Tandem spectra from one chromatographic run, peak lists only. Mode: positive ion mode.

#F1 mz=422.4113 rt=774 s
Product m/z	abundance
91.078	92
100.878	90
150.873	85
150.885	85
164.880	80
203.789	100
242.886	82
325.361	91
420.345	91

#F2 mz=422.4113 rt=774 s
Product m/z	abundance
149.105	3
155.055	14
156.101	3
159.138	5
184.011	3
188.141	10
194.170	3
216.258	3
255.305	12
263.332	3
273.064	6
302.277	3
308.360	3
320.269	5
323.350	4
335.265	3
337.361	5
338.365	14
339.264	4
340.357	19
341.006	21
342.244	7
345.368	7
347.188	5
351.278	7
361.438	6
363.394	2
364.226	23
375.354	5
384.239	23
387.317	3
388.370	17
390.333	11
394.275	17
405.432	100
412.125	7

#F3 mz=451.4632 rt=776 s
Product m/z	abundance
109.957	6
161.158	8
229.052	11
233.151	10
237.147	15
263.298	21
278.338	13
282.299	13
288.304	6
292.276	11
293.216	9
295.208	9
299.082	11
311.301	7
316.322	7
326.907	7
335.233	6
343.266	9
345.346	7
362.412	7
364.304	15
367.218	17
368.378	23
369.152	73
370.270	5
377.438	8
385.442	14
391.481	17
393.368	23
406.869	24
410.231	17
415.370	29
418.096	6
419.236	12
423.440	9
433.402	100

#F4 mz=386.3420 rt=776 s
Product m/z	abundance
291.200	1
386.341	100

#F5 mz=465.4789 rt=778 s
Product m/z	abundance
123.109	8
177.131	7
221.106	6
222.281	5
235.293	5
236.176	8
249.005	11
275.275	6
283.301	5
292.294	6
293.153	7
296.279	10
298.200	9
301.210	8
307.338	6
323.301	10
343.406	5
369.203	6
375.392	7
377.346	5
380.277	5
381.307	19
398.354	7
404.861	14
407.292	6
409.423	17
418.831	9
419.464	12
423.266	15
430.367	8
431.341	8
433.305	12
434.317	7
446.524	6
447.511	100
448.382	38

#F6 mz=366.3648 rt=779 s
Product m/z	abundance
97.130	4
100.102	85
101.089	40
135.157	5
149.187	4
150.124	4
168.219	6
169.126	5
182.160	8
183.168	9
196.198	8
197.154	12
210.214	8
211.180	10
224.260	9
225.211	11
238.260	6
239.264	11
247.260	12
248.232	35
249.310	4
252.289	4
253.236	15
265.314	6
266.249	27
267.223	17
268.334	4
280.334	5
281.306	11
282.323	36
283.278	100
284.356	13
294.356	4
295.313	15
309.280	15
323.379	4

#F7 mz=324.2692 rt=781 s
Product m/z	abundance
135.082	1
324.269	100

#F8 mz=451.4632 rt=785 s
Product m/z	abundance
97.075	4
132.997	4
194.044	6
209.246	5
221.090	4
225.256	8
235.146	5
240.168	8
241.196	4
253.162	6
263.227	12
279.254	9
283.265	7
295.917	4
301.306	14
302.300	8
333.411	5
336.082	5
339.332	4
350.254	8
359.271	12
369.142	67
370.073	19
375.275	5
380.291	7
389.237	9
391.356	10
393.361	24
400.447	5
404.455	10
409.808	10
411.252	5
415.181	17
423.463	4
433.367	100
434.354	42

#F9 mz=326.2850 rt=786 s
Product m/z	abundance
194.789	1
326.285	100

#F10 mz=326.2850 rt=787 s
Product m/z	abundance
124.095	3
128.871	8
145.135	4
151.184	6
174.210	13
183.237	100
193.172	4
196.941	13
201.194	8
227.206	14
240.242	11
251.090	14
252.286	19
253.259	4
255.275	8
256.128	15
258.199	28
266.306	4
284.287	15
290.344	7
308.260	81
309.303	50
318.314	20

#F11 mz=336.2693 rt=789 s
Product m/z	abundance
122.092	1
130.961	1
202.763	1
266.016	1
319.299	1
319.938	1
322.250	1
336.269	100

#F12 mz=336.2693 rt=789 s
Product m/z	abundance
83.017	6
121.016	5
122.032	10
128.158	29
134.161	9
159.138	12
164.188	66
170.155	24
176.171	45
179.089	5
182.123	14
193.075	22
210.194	64
211.255	43
225.231	21
226.247	45
234.202	32
237.200	51
240.297	13
251.268	21
253.114	4
254.185	24
256.224	13
266.314	33
268.883	25
275.300	63
279.164	21
280.332	89
291.218	40
294.281	81
300.241	52
305.859	3
309.238	29
317.384	60
318.303	100

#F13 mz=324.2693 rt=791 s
Product m/z	abundance
69.086	3
117.029	8
123.120	4
135.072	29
136.125	10
138.965	3
159.084	4
183.023	8
220.151	8
237.277	36
239.303	13
240.298	15
246.298	8
253.188	6
263.184	30
267.702	9
278.288	2
280.994	8
282.297	35
289.315	28
306.330	100
307.356	24
309.351	14

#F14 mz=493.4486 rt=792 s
Product m/z	abundance
129.000	8
149.120	9
187.221	7
197.158	11
223.240	8
226.167	11
231.260	10
246.988	6
253.255	8
278.297	10
301.320	6
311.299	21
314.133	7
319.091	6
324.384	13
325.134	10
339.257	6
365.216	9
372.333	13
392.338	7
395.359	21
401.269	13
405.662	19
406.456	10
411.309	23
433.411	12
435.258	8
437.420	10
445.540	6
457.421	17
461.405	10
462.296	9
464.795	11
475.443	100
476.335	15
477.021	14

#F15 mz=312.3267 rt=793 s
Product m/z	abundance
283.284	1
312.327	100

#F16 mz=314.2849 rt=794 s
Product m/z	abundance
97.998	1
133.960	1
134.013	1
173.958	1
269.267	3
284.962	1
314.285	100

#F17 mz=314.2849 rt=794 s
Product m/z	abundance
68.998	3
93.006	2
170.048	3
182.124	9
206.153	3
216.254	7
232.982	4
255.212	6
257.096	10
269.283	100
279.101	3
296.288	30
297.183	25
300.278	8
306.006	5

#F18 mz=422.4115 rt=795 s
Product m/z	abundance
133.092	4
139.185	7
155.110	14
185.136	3
237.114	3
238.184	7
241.272	14
249.234	8
254.172	7
262.229	5
263.028	5
267.040	8
271.202	5
281.336	5
292.259	12
296.334	9
308.325	13
321.366	12
323.961	13
326.306	21
336.973	8
338.237	16
341.287	10
344.215	7
345.139	5
353.155	7
363.326	12
365.264	5
378.436	7
380.419	22
386.283	6
392.442	4
394.178	7
404.388	100
405.348	79
409.163	14

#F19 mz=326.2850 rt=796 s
Product m/z	abundance
325.273	21
326.103	1
326.191	5
326.285	100
326.338	11
326.380	13

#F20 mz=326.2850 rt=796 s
Product m/z	abundance
105.063	13
111.073	12
149.044	5
156.031	8
163.098	4
175.088	3
183.162	100
186.168	18
188.100	9
202.250	7
226.759	5
240.282	23
251.022	34
256.164	14
281.262	20
284.231	60
291.981	7
308.331	98
309.341	57
314.153	15

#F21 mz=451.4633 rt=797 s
Product m/z	abundance
111.119	14
125.085	22
252.166	9
265.286	9
268.326	24
269.328	13
279.336	10
283.207	29
311.257	13
327.237	19
346.237	11
347.349	10
349.337	18
360.362	14
361.344	12
364.273	26
366.254	22
368.821	54
369.432	15
380.429	19
382.967	33
390.729	18
391.456	35
392.904	26
396.090	13
404.398	14
407.330	14
409.173	13
410.198	21
415.457	12
419.404	22
420.414	10
433.389	100
434.448	31
442.212	42
443.107	18

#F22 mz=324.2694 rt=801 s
Product m/z	abundance
323.257	9
324.179	3
324.221	2
324.237	2
324.269	100
324.324	30

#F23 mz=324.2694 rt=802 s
Product m/z	abundance
85.016	27
111.039	3
135.087	46
160.124	16
177.198	10
184.080	14
196.129	14
200.154	14
226.261	60
228.202	29
235.002	7
239.104	4
240.231	3
264.049	4
278.272	24
282.304	33
283.077	12
288.034	28
289.337	12
294.878	14
306.367	100
307.246	91
310.232	27

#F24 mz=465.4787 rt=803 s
Product m/z	abundance
154.050	6
184.162	6
187.191	7
195.016	7
263.128	9
270.300	10
303.143	7
307.224	13
327.258	6
349.195	13
351.303	8
357.063	4
362.119	7
363.305	11
367.442	5
372.890	10
377.186	5
379.431	5
380.186	5
383.235	15
391.318	4
397.225	9
399.401	5
404.239	5
405.316	13
407.223	21
420.373	5
421.348	5
424.303	8
427.341	10
430.364	12
432.132	7
436.437	5
437.329	5
447.422	100
448.416	24

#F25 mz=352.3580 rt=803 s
Product m/z	abundance
270.280	21
352.357	100

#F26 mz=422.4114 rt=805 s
Product m/z	abundance
87.094	10
134.044	7
155.028	31
176.112	15
181.028	17
219.180	7
226.188	13
240.154	6
241.088	6
254.199	30
271.990	10
273.225	17
278.226	14
290.100	8
296.365	17
306.336	6
309.319	9
310.110	11
312.280	17
324.715	9
337.157	21
340.352	12
355.107	15
362.248	37
363.189	12
364.148	92
365.403	19
369.293	16
380.372	21
386.766	25
387.447	10
388.349	8
392.704	23
404.476	100
405.422	96
407.474	10

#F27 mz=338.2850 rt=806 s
Product m/z	abundance
97.074	3
128.114	2
135.162	2
142.151	2
149.151	3
156.121	4
167.199	5
177.120	3
181.232	2
184.204	4
191.235	3
198.237	3
212.238	7
221.243	2
240.283	4
254.205	9
256.284	17
282.352	6
303.295	42
321.301	100

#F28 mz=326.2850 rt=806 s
Product m/z	abundance
325.273	17
325.328	5
326.101	1
326.193	5
326.236	2
326.285	100
326.344	5
326.376	12

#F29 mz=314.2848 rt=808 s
Product m/z	abundance
268.264	2
269.268	3
314.285	100

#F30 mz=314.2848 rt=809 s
Product m/z	abundance
57.067	5
71.016	12
71.982	49
82.094	33
98.076	31
116.108	19
139.162	30
159.175	41
181.128	18
202.121	40
204.243	8
204.884	11
238.056	29
240.252	20
254.237	100
255.181	39
258.248	61
272.051	16
282.329	39
295.692	25
297.211	17
299.348	22
308.171	33

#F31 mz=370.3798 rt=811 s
Product m/z	abundance
100.008	64
141.955	100
165.065	62
214.845	67
343.000	63
367.923	66

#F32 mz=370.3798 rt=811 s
Product m/z	abundance
95.059	3
96.117	9
125.059	2
155.132	3
162.111	4
216.187	5
227.120	91
229.051	4
233.138	9
238.257	3
244.303	2
247.222	6
253.313	2
254.281	4
274.099	4
282.196	2
285.085	4
287.174	5
288.891	2
298.159	2
309.299	8
311.209	10
312.267	5
314.674	3
317.307	6
320.130	4
323.207	5
324.346	10
325.272	7
326.210	4
328.258	22
329.253	5
352.314	70
353.254	100
362.216	8

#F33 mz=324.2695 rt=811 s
Product m/z	abundance
135.081	1
324.269	100

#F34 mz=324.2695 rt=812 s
Product m/z	abundance
88.097	5
135.138	41
164.179	28
165.182	32
179.174	5
186.090	17
195.166	8
198.246	11
225.097	39
238.176	26
253.275	32
254.231	18
262.248	21
263.193	19
278.234	54
289.330	6
296.155	36
306.281	100
307.272	29

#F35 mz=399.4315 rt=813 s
Product m/z	abundance
90.930	27
97.896	21
110.069	21
110.906	25
125.063	24
128.854	24
128.954	29
180.937	27
199.074	68
290.784	27
298.920	27
323.996	26
331.961	25
338.347	39
339.347	100
341.046	27
354.983	26
384.929	27

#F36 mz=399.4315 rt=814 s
Product m/z	abundance
129.096	4
185.212	3
199.069	10
209.156	4
210.181	2
225.045	3
237.256	2
245.268	6
249.743	3
255.244	20
269.123	3
273.305	6
285.328	2
289.346	3
293.190	8
299.137	100
315.360	7
318.142	3
331.062	2
333.258	3
337.414	6
356.357	2
357.197	4
364.414	4
365.385	4
381.388	32
382.399	15
399.429	3

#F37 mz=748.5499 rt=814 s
Product m/z	abundance
184.051	100
221.155	2
476.434	28
494.338	47
496.444	2
504.389	35
517.717	3
522.377	62
664.997	3
688.838	4
690.559	6
691.558	3
695.550	4
730.564	23
731.557	8

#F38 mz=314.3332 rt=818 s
Product m/z	abundance
131.068	3
152.173	3
160.170	4
180.099	2
226.133	4
240.287	6
269.333	100
296.366	15

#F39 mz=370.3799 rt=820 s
Product m/z	abundance
97.923	79
165.868	76
177.957	81
220.908	83
300.979	82
304.677	98
325.693	89
328.083	100
355.299	94
356.346	98

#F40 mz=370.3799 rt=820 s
Product m/z	abundance
86.977	6
95.132	7
109.132	13
165.120	4
185.091	4
203.089	3
227.144	100
230.070	2
233.169	2
242.254	2
246.162	3
273.211	2
274.241	5
275.265	3
286.183	3
310.313	29
311.387	12
312.027	2
314.341	6
316.263	4
318.320	5
320.274	2
328.190	15
338.311	2
343.285	2
352.385	86
353.327	65
353.956	4

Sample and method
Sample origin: Homo sapiens
Instrument: LTQ Orbitrap Velos
Time: 48 h
Material: cells
Strain: HEK293T
Project: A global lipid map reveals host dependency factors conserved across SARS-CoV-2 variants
